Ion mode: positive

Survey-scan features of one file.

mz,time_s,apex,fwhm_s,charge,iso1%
151.035,91,6.3e3,2,-,-
368.847,91,6.0e3,3,-,-
491.827,91,5.0e3,2,-,-
467.030,91,4.5e3,2,-,-
254.997,92,4.1e3,6,-,-
272.936,93,3.8e3,3,-,-
158.027,93,2.3e4,179,-,-
255.000,95,3.9e3,3,-,-
236.073,95,1.9e4,10,-,-
158.962,97,4.4e3,9,-,-
272.933,97,4.1e3,1,-,-
274.965,99,4.7e3,34,-,-
239.969,100,4.5e3,7,-,-
291.964,100,3.9e3,23,-,-
290.944,101,1.2e4,51,-,-
162.008,102,6.3e3,53,-,-
185.559,102,4.1e3,52,-,-
220.023,103,1.2e4,51,-,-
128.019,103,2.7e4,23,-,-
203.034,103,2.2e4,51,-,-
130.017,103,4.0e3,69,-,-
160.987,103,1.6e4,52,-,-
187.056,103,1.4e4,51,-,-
273.955,104,2.7e4,51,-,-
118.123,104,9.4e3,49,1,9
274.965,104,4.9e3,12,-,-
257.979,104,1.3e4,29,-,-
108.536,104,5.2e3,49,-,-
79.018,105,1.2e4,52,-,-
204.045,105,4.1e3,50,-,-
291.052,106,1.1e4,3,-,-
293.073,106,6.4e3,5,1,15
137.047,106,2.5e4,4,1,7
275.077,106,2.0e4,3,-,-
293.077,106,6.5e3,4,1,14
262.166,106,4.5e3,2,-,-
188.066,107,3.2e4,3,1,9
275.073,107,2.0e4,4,-,-
159.027,107,6.8e3,3,-,-
272.933,107,4.6e3,15,-,-
134.118,107,1.9e4,7,1,7
250.080,107,4.2e3,7,1,15
920.272,108,4.5e3,3,2,75
239.969,109,4.5e3,3,-,-
258.130,109,3.9e3,7,-,-
297.106,110,4.0e3,3,-,-
209.092,110,7.0e3,3,-,-
246.206,110,5.7e3,2,-,-
192.066,110,1.3e4,3,1,11
146.059,110,7.6e3,3,-,-
167.012,111,8.3e3,51,-,-
239.966,111,4.7e3,3,-,-
299.154,111,1.0e4,3,1,19
351.165,111,5.3e3,2,2,40
668.027,112,9.1e3,2,-,-
268.107,112,4.1e3,3,-,-
346.033,112,2.0e4,2,-,-
630.081,112,1.8e4,3,1,21
542.067,112,1.6e4,2,1,17
355.038,112,1.6e4,2,2,23
327.060,112,1.5e4,2,2,26
653.110,112,1.4e4,2,-,-
136.062,112,1.3e4,3,-,-
334.518,112,5.9e3,2,-,-
388.009,112,5.6e3,2,-,-
278.071,112,5.3e3,2,-,-
338.047,112,4.9e3,2,2,36
691.059,112,4.4e3,1,-,-
397.014,112,4.3e3,2,-,-
112.050,113,1.3e4,3,-,-
556.003,113,4.5e3,3,1,26
346.536,113,3.8e3,2,-,-
152.057,113,2.3e4,3,-,-
669.103,113,1.8e4,2,1,21
153.041,113,1.6e4,2,-,-
354.030,113,1.4e4,2,-,-
307.063,113,9.8e3,2,-,-
279.096,113,5.5e3,3,-,-
335.057,113,5.4e3,2,-,-
310.176,113,8.3e3,7,1,17
479.580,114,1.3e4,2,2,35
498.553,114,7.2e3,2,2,46
636.758,114,4.0e3,2,-,-
716.390,114,3.9e3,2,-,-
707.050,114,3.9e3,3,-,-
263.071,114,1.7e4,3,1,10
254.161,114,3.8e3,2,-,-
204.036,114,1.3e4,3,-,-
131.049,114,1.2e4,2,-,-
188.068,114,9.8e3,2,-,-
391.094,114,6.8e3,3,-,-
286.574,114,5.7e3,2,-,-
272.021,114,4.5e3,3,-,-
95.049,114,5.1e4,3,1,5
118.066,114,4.8e4,3,-,-
120.337,114,3.5e4,2,-,-
149.060,114,2.9e4,3,1,9
102.047,114,2.1e4,2,-,-
91.054,114,1.8e4,2,1,8
572.138,114,1.7e4,2,-,-
267.029,114,1.7e4,3,-,-
119.073,114,1.7e4,2,-,-
333.990,114,1.4e4,3,1,11
302.001,114,1.1e4,3,-,-
93.070,114,1.1e4,2,-,-
453.065,114,9.5e3,2,-,-
234.059,114,9.4e3,3,-,-
654.095,114,9.4e3,2,1,20
77.038,114,9.2e3,2,-,-
534.192,114,7.7e3,2,1,32
251.045,114,7.3e3,3,-,-
388.085,114,5.3e3,2,-,-
117.058,114,5.2e3,3,-,-
247.128,114,5.2e3,2,-,-
352.001,114,4.4e3,3,-,-
210.050,115,4.2e3,3,-,-
550.114,115,5.9e3,2,-,-
439.595,115,5.6e3,2,-,-
550.120,115,5.6e3,5,-,-
573.143,116,1.2e4,2,1,19
589.140,116,1.1e4,2,1,22
314.047,116,4.2e3,2,2,27
306.051,116,9.0e3,2,2,21
462.100,116,5.6e3,2,-,-
336.069,116,2.8e4,2,1,13
367.150,116,2.1e4,2,1,17
617.204,116,1.3e4,1,-,-
298.114,116,9.6e3,2,1,15
244.165,116,6.1e3,3,-,-
440.092,116,4.5e3,2,2,39
357.252,117,5.9e3,2,-,-
472.283,117,5.7e3,2,2,58
236.073,117,6.1e3,4,-,-
483.272,117,5.9e3,2,2,58
240.102,118,1.7e4,2,1,16
262.083,118,5.3e3,2,-,-
250.093,118,2.8e4,2,-,-
236.070,118,5.8e3,4,-,-
263.596,118,1.2e4,2,2,30
342.165,118,8.1e3,2,1,21
574.133,119,1.3e4,2,-,-
310.128,119,5.5e3,3,1,18
306.542,119,4.9e3,1,-,-
272.936,119,4.7e3,3,-,-
305.086,119,2.1e4,2,1,11
282.119,119,5.0e3,2,-,-
328.695,119,4.3e3,2,2,50
265.080,119,1.0e4,2,-,-
408.220,119,6.4e3,1,2,42
137.046,119,4.9e3,2,-,-
487.242,119,4.6e3,2,-,-
509.222,120,8.9e3,3,2,50
364.875,121,2.5e4,2,3,55
546.802,121,6.3e3,2,2,64
88.954,121,2.0e4,1,-,-
198.941,121,1.4e4,2,-,-
188.921,121,1.1e4,1,-,-
88.023,121,8.6e3,1,-,-
318.878,121,8.2e3,1,-,-
231.908,121,7.7e3,30,-,-
280.098,121,6.7e3,2,-,-
77.038,121,5.4e3,2,-,-
368.848,121,5.2e3,3,-,-
100.113,121,4.9e3,2,-,-
381.701,121,6.5e3,2,2,40
236.073,121,5.8e3,30,-,-
315.678,122,1.0e4,3,2,44
326.145,122,6.5e3,2,-,-
348.102,122,4.2e3,2,-,-
427.224,122,2.5e4,2,2,45
165.046,123,3.9e3,67,-,-
274.965,123,4.3e3,31,-,-
472.241,123,1.5e4,2,1,20
247.128,123,6.5e3,2,-,-
273.061,123,5.4e3,2,-,-
137.046,123,3.9e3,2,-,-
311.122,124,3.9e3,2,-,-
295.127,124,9.5e3,2,1,15
358.697,124,5.5e3,3,2,48
360.203,125,6.9e3,1,3,55
427.141,126,1.1e4,2,1,22
220.117,127,3.0e4,2,-,-
195.122,127,1.1e4,2,-,-
233.077,127,7.1e3,2,-,-
252.071,128,8.1e3,2,-,-
180.088,128,5.3e3,2,-,-
384.115,128,4.8e4,2,1,13
334.113,128,1.2e4,3,1,13
424.195,129,5.4e3,3,2,48
201.123,129,4.6e3,3,-,-
406.199,129,4.5e3,2,2,46
461.249,129,4.1e3,2,1,23
247.128,129,2.2e4,2,1,11
347.851,129,7.3e3,2,3,61
521.270,129,6.1e3,2,2,55
202.013,129,6.1e3,116,-,-
450.264,129,5.1e3,2,2,50
70.013,130,5.6e3,114,-,-
506.460,130,5.2e3,2,-,-
145.001,131,3.9e3,19,-,-
315.044,131,1.0e4,2,-,-
257.979,131,9.8e3,12,-,-
169.045,131,6.4e3,121,-,-
275.104,131,5.7e3,2,-,-
317.043,131,4.8e3,2,1,18
253.124,131,1.3e4,2,-,-
408.884,132,9.9e3,3,3,69
118.123,132,5.8e3,21,-,-
289.153,132,5.0e3,2,-,-
207.110,132,1.0e4,2,1,10
128.019,133,1.9e4,111,-,-
337.129,133,6.8e3,2,1,18
297.169,133,3.8e4,2,2,30
334.159,133,1.1e4,2,1,17
593.327,133,7.3e3,2,-,-
417.244,134,3.9e4,2,1,17
446.259,134,5.8e3,2,1,26
256.459,134,4.7e3,3,-,-
373.199,134,4.1e3,3,2,34
517.261,134,1.9e4,2,1,22
384.184,134,1.6e4,2,2,39
729.410,134,1.4e4,2,1,35
630.345,134,6.7e3,2,1,23
472.756,134,6.1e3,2,2,49
356.205,134,4.4e3,3,2,37
430.705,134,6.6e3,2,2,43
302.195,135,3.2e4,2,1,14
485.359,135,2.0e4,2,1,26
588.785,135,4.7e3,2,-,-
621.756,135,7.6e3,3,2,61
610.770,135,4.3e3,2,2,53
244.050,135,4.1e3,2,-,-
391.227,136,2.5e4,2,3,57
185.022,136,1.3e4,73,-,-
586.339,136,6.1e3,2,2,57
266.648,136,5.2e3,2,-,-
532.285,136,4.3e3,2,-,-
296.134,136,7.9e3,2,-,-
229.155,136,8.7e3,3,-,-
218.151,136,5.2e3,9,-,-
476.757,137,1.0e4,2,2,48
318.176,137,7.5e3,2,3,43
257.975,137,9.8e3,3,1,22
181.071,137,4.6e3,2,-,-
340.684,138,9.2e3,3,1,10
239.969,138,7.0e3,4,-,-
446.261,138,4.8e3,5,-,-
500.922,138,4.5e3,3,3,75
239.149,138,1.6e4,3,-,-
262.133,138,9.6e3,3,-,-
277.107,138,4.7e3,2,-,-
298.097,138,3.9e4,5,1,12
142.977,138,1.4e4,24,-,-
139.018,138,1.3e4,119,-,-
136.062,138,1.1e4,5,1,8
320.079,138,5.1e3,5,-,-
341.185,138,8.0e3,3,-,-
375.187,138,6.4e3,2,-,-
346.221,140,8.0e3,2,-,-
348.176,140,7.1e3,2,1,16
276.181,140,4.8e3,2,-,-
485.358,140,3.5e4,2,1,26
243.184,140,1.7e4,2,-,-
229.155,140,1.0e4,3,-,-
148.113,140,9.6e3,2,-,-
341.010,140,4.1e3,3,-,-
170.060,140,4.3e4,3,1,10
188.318,140,3.1e4,2,-,-
289.049,140,3.0e4,2,-,-
159.092,140,2.9e4,2,-,-
143.074,140,2.9e4,2,-,-
117.059,140,2.4e4,2,-,-
132.081,140,2.3e4,2,1,13
115.055,140,2.1e4,2,1,13
227.078,140,2.0e4,3,-,-
130.064,140,1.5e4,2,1,15
142.065,140,1.4e4,2,-,-
447.134,140,1.2e4,2,1,21
243.044,140,1.1e4,2,-,-
306.039,140,1.1e4,2,1,14
145.085,140,9.7e3,2,-,-
284.071,140,8.3e3,2,-,-
302.079,140,7.7e3,2,-,-
160.076,140,6.4e3,2,-,-
498.066,140,5.3e3,3,-,-
290.056,140,4.3e3,3,-,-
391.012,140,4.0e3,3,-,-
193.521,140,3.8e3,2,-,-
91.054,140,3.8e3,2,-,-
373.000,141,1.0e4,2,1,16
622.325,141,1.0e4,3,1,13
178.134,141,7.6e3,3,-,-
622.075,141,7.3e3,3,2,100
261.143,141,7.0e3,2,-,-
341.016,141,4.2e3,3,-,-
590.313,141,8.7e3,3,-,-
416.247,141,6.0e3,3,2,45
366.184,141,4.5e3,2,3,44
708.362,142,8.7e3,3,2,45
567.088,142,5.6e3,3,-,-
590.060,142,5.3e3,3,2,82
708.107,142,6.2e3,2,2,116
566.891,142,6.1e3,2,-,-
231.910,142,4.2e3,3,-,-
566.689,142,4.1e3,2,-,-
734.300,142,1.8e4,2,1,29
386.627,142,1.5e4,2,2,32
257.975,143,8.8e3,2,-,-
577.260,143,2.3e4,2,1,27
239.966,143,7.2e3,16,-,-
441.331,143,7.1e3,2,1,28
475.503,143,6.2e3,3,-,-
475.252,143,5.9e3,3,2,54
633.336,143,4.9e3,2,3,110
221.169,143,4.5e3,2,-,-
682.038,143,4.3e3,2,3,110
534.290,143,9.7e3,2,3,74
281.113,143,8.7e3,3,-,-
400.970,143,5.1e3,2,2,45
218.151,143,5.1e3,73,-,-
401.227,143,4.8e3,2,-,-
437.261,144,2.4e4,2,2,44
692.042,144,4.9e3,2,3,108
459.243,144,4.3e3,3,2,46
590.301,145,4.2e3,3,1,23
261.143,145,2.4e4,2,1,11
442.558,145,1.9e4,2,3,72
384.772,145,4.4e3,2,2,51
547.620,146,5.8e3,2,-,-
718.308,146,4.7e3,2,1,41
676.335,146,4.6e3,2,-,-
362.190,146,4.3e3,2,-,-
378.631,146,4.2e3,2,-,-
300.197,146,3.8e3,3,-,-
283.175,146,2.4e4,2,1,27
321.133,146,4.0e3,2,-,-
686.315,147,1.0e4,2,-,-
362.634,147,6.2e3,2,2,35
475.918,147,4.1e3,2,3,83
155.155,147,1.9e4,2,1,11
505.272,147,4.2e3,2,3,54
316.212,147,2.0e4,2,1,18
257.979,148,9.7e3,8,-,-
434.874,148,6.9e3,3,3,59
547.951,148,6.6e3,3,3,78
651.806,148,5.0e3,2,2,71
461.249,149,4.9e3,3,3,72
506.268,149,3.8e3,2,2,48
458.556,149,1.3e4,2,3,63
301.119,149,1.2e4,4,1,14
687.322,149,7.6e3,3,2,59
197.172,149,9.9e3,48,-,-
471.203,149,5.2e3,3,3,62
477.561,149,9.2e3,2,3,79
385.274,149,3.8e3,2,2,27
520.243,150,9.9e3,3,3,77
174.021,150,7.7e3,3,-,-
771.868,150,4.0e3,3,2,68
760.880,150,1.0e4,3,2,83
779.856,150,4.9e3,3,2,83
505.263,150,3.9e3,3,3,82
465.234,150,4.0e3,2,-,-
269.126,151,1.3e4,2,-,-
298.045,151,4.8e4,1,-,-
88.954,151,1.9e4,2,-,-
407.218,151,7.5e3,3,1,22
88.023,151,7.4e3,1,-,-
231.907,151,7.4e3,64,-,-
280.097,151,6.1e3,2,-,-
100.112,151,5.4e3,2,-,-
120.080,151,4.5e3,3,-,-
167.012,151,1.7e4,120,-,-
585.375,151,1.1e4,2,1,26
255.945,152,1.9e4,36,-,-
765.370,152,4.2e4,2,2,81
523.234,152,2.7e4,3,3,81
392.677,152,1.9e4,3,2,33
392.928,152,1.5e4,3,-,-
784.345,152,8.3e3,2,2,80
535.882,152,7.6e3,3,3,71
517.908,152,6.4e3,3,3,102
776.355,152,4.9e3,2,2,81
594.804,152,7.7e3,2,2,68
295.129,152,7.6e3,2,-,-
396.872,153,2.4e4,2,3,61
130.158,153,8.4e3,3,-,-
820.898,153,3.9e3,2,2,94
349.184,153,5.1e4,2,1,11
327.200,154,3.0e4,2,1,14
344.227,154,2.2e4,2,1,14
365.155,154,4.5e3,3,-,-
481.221,154,5.9e3,3,2,48
147.092,154,4.2e3,3,-,-
255.945,154,1.7e4,3,-,-
653.321,154,4.5e3,2,1,42
547.758,155,1.2e4,2,2,52
463.910,155,6.9e3,2,3,77
378.159,155,4.1e3,2,3,47
372.219,155,4.1e3,4,2,46
274.965,155,4.0e3,5,-,-
